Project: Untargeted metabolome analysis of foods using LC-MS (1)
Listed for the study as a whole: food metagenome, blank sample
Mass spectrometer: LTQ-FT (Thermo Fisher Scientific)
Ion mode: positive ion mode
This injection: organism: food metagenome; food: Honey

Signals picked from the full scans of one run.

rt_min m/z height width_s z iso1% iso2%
15.18 1104.856 6.5e4 13 - - -
15.18 920.719 6.1e4 6 - - -
15.18 355.123 5.7e4 18 - - -
15.18 277.092 3.2e4 35 - - -
15.18 516.724 3.0e4 8 - - -
15.18 240.107 2.8e4 47 - - -
15.18 541.175 2.5e4 16 - - -
15.18 747.863 2.5e4 24 - - -
15.18 523.206 2.1e4 18 - - -
15.18 255.086 1.7e4 28 - - -
15.21 325.101 5.4e4 16 - - -
15.21 385.091 4.9e4 9 - - -
15.21 325.124 2.5e4 59 - - -
15.21 369.138 1.9e4 8 - - -
15.23 394.607 6.6e4 27 - - -
15.23 394.612 5.8e4 13 - - -
15.23 502.220 5.2e4 19 - - -
15.23 565.155 5.0e4 32 - - -
15.23 279.107 2.6e4 15 - - -
15.23 321.118 1.7e4 8 - - -
15.26 552.461 7.8e4 5 - - -
15.26 290.095 6.3e4 8 - - -
15.26 424.974 5.6e4 6 - - -
15.26 384.150 3.4e4 35 - - -
15.29 424.964 7.1e4 14 - - -
15.29 470.158 4.5e4 19 - - -
15.29 684.255 2.8e4 10 - - -
15.29 145.049 2.7e4 48 - - -
15.29 366.139 2.6e4 35 - - -
15.29 520.963 2.3e4 43 - - -
15.29 487.144 2.0e4 48 - - -
15.29 603.211 2.0e4 16 - - -
15.29 283.102 1.8e4 38 - - -
15.29 631.171 1.6e4 15 - - -
15.31 388.093 4.9e4 13 - - -
15.31 457.155 4.6e4 25 - - -
15.31 452.147 4.2e4 33 - - -
15.31 957.122 2.5e4 67 - - -
15.31 323.097 2.5e4 21 - - -
15.31 291.107 2.4e4 24 - - -
15.31 186.076 2.4e4 26 - - -
15.31 381.139 2.3e4 13 - - -
15.31 330.118 1.7e4 21 - - -
15.31 163.845 1.5e4 12 - - -
15.34 385.092 4.6e4 16 - - -
15.34 385.134 4.5e4 29 - - -
15.34 342.139 3.8e4 38 - - -
15.34 829.281 3.7e4 38 - - -
15.34 243.086 3.2e4 23 - - -
15.34 507.191 2.4e4 43 - - -
15.34 325.125 2.3e4 123 - - -
15.34 325.125 1.6e4 47 - - -
15.34 439.144 1.4e4 22 - - -
15.37 271.081 8.0e4 30 - - -
15.37 290.095 5.2e4 7 - - -
15.37 460.366 4.3e4 15 - - -
15.37 428.148 4.2e4 12 - - -
15.37 529.175 2.9e4 32 - - -
15.37 241.070 2.1e4 27 - - -
15.37 1351.447 2.1e4 12 - - -
15.40 920.682 6.2e4 16 - - -
15.40 518.088 4.2e4 59 - - -
15.40 519.959 3.6e4 65 - - -
15.40 368.283 3.2e4 7 - - -
15.40 712.197 2.5e4 48 - - -
15.40 527.071 2.1e4 51 - - -
15.40 524.196 1.9e4 18 - - -
15.40 451.136 1.5e4 37 - - -
15.40 506.168 1.3e4 8 - - -
15.43 690.558 6.0e4 16 - - -
15.43 381.079 5.0e4 56 - - -
15.43 1104.845 4.6e4 15 - - -
15.43 344.126 3.5e4 37 - - -
15.43 361.134 3.3e4 33 - - -
15.43 449.378 2.6e4 86 - - -
15.43 394.577 2.6e4 16 - - -
15.43 324.206 2.2e4 19 - - -
15.43 517.175 2.1e4 27 - - -
15.43 380.107 1.9e4 15 - - -
15.45 424.941 7.0e4 19 - - -
15.45 355.123 5.0e4 22 - - -
15.45 399.149 3.6e4 38 - - -
15.45 345.139 3.1e4 13 - - -
15.45 297.118 3.0e4 39 - - -
15.45 229.070 2.3e4 49 - - -
15.45 240.107 2.1e4 32 - - -
15.45 305.086 1.5e4 28 - - -
15.48 789.144 5.6e4 6 - - -
15.48 394.584 4.7e4 16 - - -
15.48 433.133 3.8e4 38 - - -
15.48 223.081 3.7e4 41 - - -
15.48 541.140 3.6e4 57 - - -
15.48 552.398 3.5e4 11 - - -
15.48 613.773 3.1e4 11 - - -
15.48 541.175 3.1e4 17 - - -
15.48 243.086 2.8e4 17 - - -
15.48 842.107 2.3e4 22 - - -
15.48 186.076 2.2e4 14 - - -
15.50 552.436 7.7e4 18 - - -
15.50 353.107 2.8e4 24 - - -
15.50 409.134 2.8e4 18 - - -
15.50 326.110 2.1e4 38 - - -
15.50 163.841 1.7e4 14 - - -
15.53 920.699 4.9e4 22 - - -
15.53 198.096 3.2e4 25 - - -
15.56 424.945 6.8e4 23 - - -
15.56 502.201 5.1e4 16 - - -
15.56 424.934 5.0e4 14 - - -
15.56 1104.818 4.3e4 9 - - -
15.56 259.081 3.7e4 21 - - -
15.56 277.091 3.5e4 15 - - -
15.56 279.107 2.6e4 17 - - -
15.56 312.165 2.2e4 43 - - -
15.56 670.710 2.1e4 20 - - -
15.58 388.093 3.8e4 6 - - -
15.58 428.148 2.5e4 11 - - -
15.58 379.088 2.2e4 28 - - -
15.61 394.594 6.2e4 9 - - -
15.61 460.356 4.9e4 48 - - -
15.61 502.209 4.5e4 22 - - -
15.61 345.139 3.2e4 19 - - -
15.61 261.097 3.0e4 17 - - -
15.61 368.289 2.9e4 14 - - -
15.61 423.149 2.1e4 31 - - -
15.61 439.144 1.6e4 27 - - -
15.63 424.954 6.2e4 9 - - -
15.63 385.133 3.9e4 40 - - -
15.63 469.119 3.1e4 30 - - -
15.63 668.232 2.7e4 11 - - -
15.63 380.107 2.2e4 22 - - -
15.63 517.592 2.0e4 25 - - -
15.63 253.071 1.7e4 20 - - -
15.63 577.196 1.6e4 28 - - -
15.63 559.186 1.5e4 25 - - -
15.63 405.098 1.4e4 22 - - -
15.66 552.409 6.4e4 15 - - -
15.66 385.091 4.3e4 12 - - -
15.66 502.192 4.1e4 19 - - -
15.66 460.345 3.7e4 23 - - -
15.66 240.108 2.9e4 14 - - -
15.66 384.150 2.8e4 11 - - -
15.66 516.724 1.8e4 19 - - -
15.66 163.845 1.5e4 8 - - -
15.68 552.437 6.3e4 9 - - -
15.68 247.081 4.3e4 68 - - -
15.68 470.158 2.9e4 17 - - -
15.68 368.295 2.4e4 72 - - -
15.68 529.176 1.8e4 46 - - -
15.71 259.081 2.5e4 8 - - -
15.71 920.733 2.1e4 14 - - -
15.71 205.070 2.0e4 17 - - -
15.71 518.959 1.9e4 20 - - -
15.71 391.123 1.9e4 31 - - -
15.71 183.086 1.7e4 26 - - -
15.71 366.139 1.6e4 16 - - -
15.74 690.575 6.7e4 9 - - -
15.74 789.205 5.0e4 9 - - -
15.74 1381.092 4.8e4 13 - - -
15.74 339.128 1.9e4 32 - - -
15.74 381.139 1.9e4 8 - - -
15.74 266.095 1.7e4 37 - - -
15.74 675.778 1.6e4 11 - - -
15.76 450.503 3.4e4 74 - - -
15.76 397.133 2.8e4 12 - - -
15.76 341.107 2.1e4 20 - - -
15.76 490.191 1.8e4 22 - - -
15.79 388.093 4.5e4 16 - - -
15.79 261.097 2.8e4 37 - - -
15.79 323.097 1.8e4 20 - - -
15.79 327.689 1.4e4 12 - - -
15.82 552.444 5.8e4 14 - - -
15.82 424.957 5.2e4 16 - - -
15.82 394.604 4.3e4 35 - - -
15.82 709.195 2.1e4 23 - - -
15.82 550.145 1.4e4 9 - - -
15.82 326.110 1.3e4 32 - - -
15.84 690.504 7.2e4 19 - - -
15.84 789.141 6.3e4 11 - - -
15.84 385.091 4.9e4 14 - - -
15.84 394.576 3.0e4 11 - - -
15.84 547.144 2.5e4 24 - - -
15.84 353.107 1.9e4 39 - - -
15.84 481.454 1.5e4 11 - - -
15.84 651.221 1.5e4 15 - - -
15.84 331.102 1.3e4 27 - - -
15.87 295.102 5.6e4 9 1 17 -
15.87 394.588 4.6e4 13 - - -
15.87 502.224 3.2e4 19 - - -
15.87 478.124 2.7e4 9 - - -
15.87 368.282 2.5e4 6 - - -
15.87 273.097 2.4e4 32 - - -
15.87 842.106 1.7e4 9 - - -
15.87 348.128 1.6e4 33 - - -
15.87 221.065 1.3e4 37 - - -
15.89 355.123 2.9e4 39 - - -
15.89 298.061 2.7e4 16 - - -
15.89 243.086 2.2e4 19 - - -
15.89 337.112 2.0e4 27 - - -
15.89 163.844 1.7e4 15 - - -
15.92 253.092 3.5e4 63 - - -
15.92 460.340 2.4e4 11 - - -
15.92 344.126 2.4e4 21 - - -
15.95 259.081 2.6e4 29 - - -
15.95 325.101 2.5e4 15 1 33 -
15.95 342.139 2.2e4 18 - - -
15.95 613.776 2.1e4 32 - - -
15.95 291.107 1.9e4 21 - - -
15.95 811.271 1.6e4 32 - - -
15.97 397.133 2.5e4 13 - - -
15.97 409.134 2.3e4 21 - - -
15.97 539.584 1.6e4 10 - - -
15.97 341.107 1.4e4 16 - - -
15.97 690.492 1.4e4 13 - - -
15.97 183.086 1.3e4 48 - - -
16.00 277.091 3.2e4 15 - - -
16.00 384.149 2.2e4 32 - - -
16.00 240.108 2.1e4 20 - - -
16.00 366.139 1.8e4 37 - - -
16.03 752.554 1.8e4 15 - - -
16.03 222.097 1.7e4 20 - - -
16.03 186.076 1.7e4 29 - - -
16.03 516.724 1.5e4 46 - - -
16.03 747.861 1.5e4 13 - - -
16.06 502.204 4.0e4 42 - - -
16.06 145.049 3.4e4 10 - - -
16.06 297.117 2.1e4 8 - - -
16.06 405.098 1.9e4 7 - - -
16.06 423.149 1.7e4 15 - - -
16.06 670.707 1.4e4 8 - - -
16.09 920.687 4.2e4 29 - - -
16.09 237.097 2.5e4 20 - - -
16.09 323.097 1.8e4 20 - - -
16.09 283.102 1.7e4 24 - - -
16.09 324.207 1.6e4 15 - - -
16.09 205.070 1.5e4 56 - - -
16.11 427.144 6.7e4 8 - - -
16.11 460.345 4.0e4 10 - - -
16.11 379.088 1.7e4 14 - - -
16.14 271.081 4.3e4 13 - - -
16.14 1104.817 3.7e4 32 - - -
16.14 1109.352 2.9e4 34 - - -
16.14 308.105 2.9e4 19 - - -
16.14 205.090 2.8e4 73 - - -
16.14 217.071 2.7e4 21 - - -
16.14 290.094 2.5e4 8 - - -
16.14 547.144 2.3e4 55 - - -
16.14 368.286 2.3e4 13 - - -
16.14 279.107 1.9e4 18 - - -
16.14 326.110 1.8e4 26 - - -
16.14 550.146 1.6e4 8 - - -
16.14 253.070 1.5e4 24 - - -
16.17 460.366 3.5e4 46 - - -
16.17 397.133 1.8e4 18 - - -
16.17 291.107 1.6e4 22 - - -
16.19 427.144 6.2e4 22 - - -
16.19 460.114 1.8e4 40 - - -
16.19 973.323 1.6e4 15 - - -
16.19 349.112 1.6e4 28 - - -
16.19 368.289 1.6e4 32 - - -
16.19 186.076 1.4e4 27 - - -
16.22 469.155 7.7e4 27 - - -
16.22 685.238 4.1e4 58 - - -
16.22 991.333 3.5e4 42 - - -
16.22 712.197 1.7e4 35 - - -
16.22 709.197 1.4e4 18 - - -
16.25 631.206 1.6e4 42 - - -
16.25 225.075 1.3e4 16 - - -
16.25 222.097 1.3e4 14 - - -
16.30 367.123 2.7e4 19 - - -
16.30 229.070 1.7e4 27 - - -
16.30 423.149 1.5e4 26 - - -
16.33 789.192 6.7e4 33 - - -
16.33 552.442 6.2e4 29 - - -
16.33 424.959 5.3e4 16 - - -
16.33 394.606 5.2e4 14 - - -
16.33 1104.850 4.6e4 27 - - -
16.33 295.102 4.1e4 11 - - -
16.33 920.725 3.7e4 24 - - -
16.33 460.372 3.7e4 25 - - -
16.33 298.062 3.6e4 24 - - -
16.33 502.223 3.5e4 11 - - -
16.33 391.283 2.2e4 10 - - -
16.33 450.785 2.1e4 80 - - -
16.33 470.158 2.1e4 23 - - -
16.35 381.079 2.7e4 13 - - -
16.35 325.101 2.6e4 19 - - -
16.35 297.117 1.9e4 19 - - -
16.38 223.081 2.7e4 59 - - -
16.38 397.133 1.7e4 22 - - -
16.38 964.783 1.4e4 22 - - -
16.41 342.139 2.4e4 35 - - -
16.41 237.097 2.4e4 65 - - -
16.41 277.091 2.3e4 19 - - -
16.43 261.097 2.8e4 55 - - -
16.43 385.133 2.6e4 25 - - -
16.43 309.117 1.6e4 39 - - -
16.43 324.207 1.5e4 20 - - -
16.46 789.206 6.4e4 13 - - -
16.46 552.452 5.1e4 11 - - -
16.46 424.965 5.0e4 13 - - -
16.46 1381.052 4.8e4 14 - - -
16.46 394.610 4.5e4 16 - - -
16.46 460.378 3.6e4 14 - - -
16.46 502.230 3.0e4 20 - - -
16.46 424.972 1.8e4 17 - - -
16.46 368.302 1.7e4 14 - - -
16.46 327.688 1.5e4 16 - - -
16.46 229.070 1.5e4 16 - - -
16.46 550.145 1.3e4 10 - - -
16.49 789.228 1.6e4 16 - - -
16.49 449.378 1.4e4 41 - - -
16.51 385.092 4.4e4 53 - - -
16.51 522.202 3.9e4 67 - - -
16.51 388.093 3.3e4 13 - - -
16.54 367.123 3.3e4 14 - - -
16.54 381.079 2.8e4 34 - - -
16.54 1109.353 2.3e4 9 - - -
16.54 445.154 1.4e4 6 - - -
16.54 520.963 1.4e4 33 - - -
16.56 327.117 7.0e4 28 - - -
16.56 667.228 5.6e4 70 - - -
16.56 427.144 4.3e4 31 - - -
16.56 295.102 3.2e4 9 - - -
16.56 379.088 2.4e4 23 - - -
16.56 325.102 2.4e4 17 - - -
16.56 750.983 2.1e4 35 - - -
16.56 205.070 1.9e4 31 - - -
16.56 297.118 1.5e4 30 - - -
16.56 279.107 1.4e4 20 - - -
16.59 709.264 1.9e4 75 - - -
16.59 277.091 1.8e4 22 - - -
16.62 295.102 3.9e4 16 - - -
16.62 307.098 2.3e4 9 - - -
16.62 355.123 2.0e4 20 - - -
16.64 613.809 7.1e4 14 - - -
16.64 552.426 4.4e4 8 - - -
16.64 424.947 3.3e4 19 - - -
16.64 502.209 2.4e4 9 - - -
16.64 384.149 2.0e4 41 - - -
16.64 205.090 1.7e4 19 - - -
16.64 670.710 1.5e4 39 - - -
16.64 368.286 1.4e4 9 - - -
16.64 457.154 1.4e4 25 - - -
16.64 517.592 1.4e4 87 - - -
16.67 690.534 7.8e4 26 - - -
16.67 1381.010 4.3e4 13 - - -
16.67 243.086 1.8e4 14 - - -
16.67 349.113 1.7e4 28 - - -
16.67 397.133 1.4e4 23 - - -
16.69 394.599 5.2e4 33 - - -
16.69 388.093 4.8e4 37 - - -
16.69 638.029 1.7e4 15 - - -
16.72 552.435 6.3e4 35 - - -
16.72 488.168 5.6e4 54 - - -
16.72 1381.028 4.2e4 12 - - -
16.72 920.709 3.4e4 12 - - -
16.72 953.752 1.4e4 8 - - -
16.75 298.062 3.1e4 17 - - -
16.75 394.582 2.9e4 12 - - -
16.75 308.105 2.6e4 16 - - -
16.75 424.934 2.4e4 11 - - -
16.75 385.133 2.0e4 9 - - -
16.75 291.107 1.5e4 23 - - -
16.77 217.070 2.1e4 8 - - -
16.77 367.123 2.0e4 23 - - -
16.77 325.102 1.9e4 17 - - -
16.77 205.090 1.7e4 51 - - -
16.77 963.529 1.6e4 49 - - -
16.80 552.423 5.0e4 6 - - -
16.80 394.588 3.9e4 12 - - -
16.80 460.350 3.1e4 11 - - -
16.80 502.206 2.5e4 15 - - -
16.80 1109.360 2.1e4 12 - - -
16.80 342.139 1.9e4 20 - - -
16.80 1154.388 1.7e4 37 - - -
16.80 638.043 1.6e4 11 - - -
16.82 864.316 1.5e4 44 - - -
16.82 361.153 1.4e4 52 - - -
16.82 297.117 1.4e4 20 - - -
16.85 243.086 1.5e4 41 - - -
16.85 541.140 1.3e4 9 - - -
16.87 327.117 5.2e4 20 - - -
16.87 1153.385 3.9e4 33 - - -
16.87 690.504 2.9e4 8 - - -
16.87 385.133 1.8e4 8 - - -
16.87 391.284 1.7e4 25 - - -
16.87 409.133 1.5e4 25 - - -
16.90 552.416 4.7e4 8 - - -
16.90 613.785 3.3e4 9 - - -
16.90 290.095 2.3e4 30 - - -
16.90 344.126 1.8e4 17 - - -
16.90 750.983 1.5e4 12 - - -
16.93 613.797 6.9e4 14 - - -
16.93 690.517 6.8e4 9 - - -
16.93 789.158 5.0e4 9 - - -
16.93 1380.984 3.1e4 11 - - -
16.93 253.091 3.0e4 9 - - -
16.93 920.678 2.9e4 9 - - -
16.93 1104.803 2.7e4 14 - - -
16.93 380.107 1.7e4 27 - - -
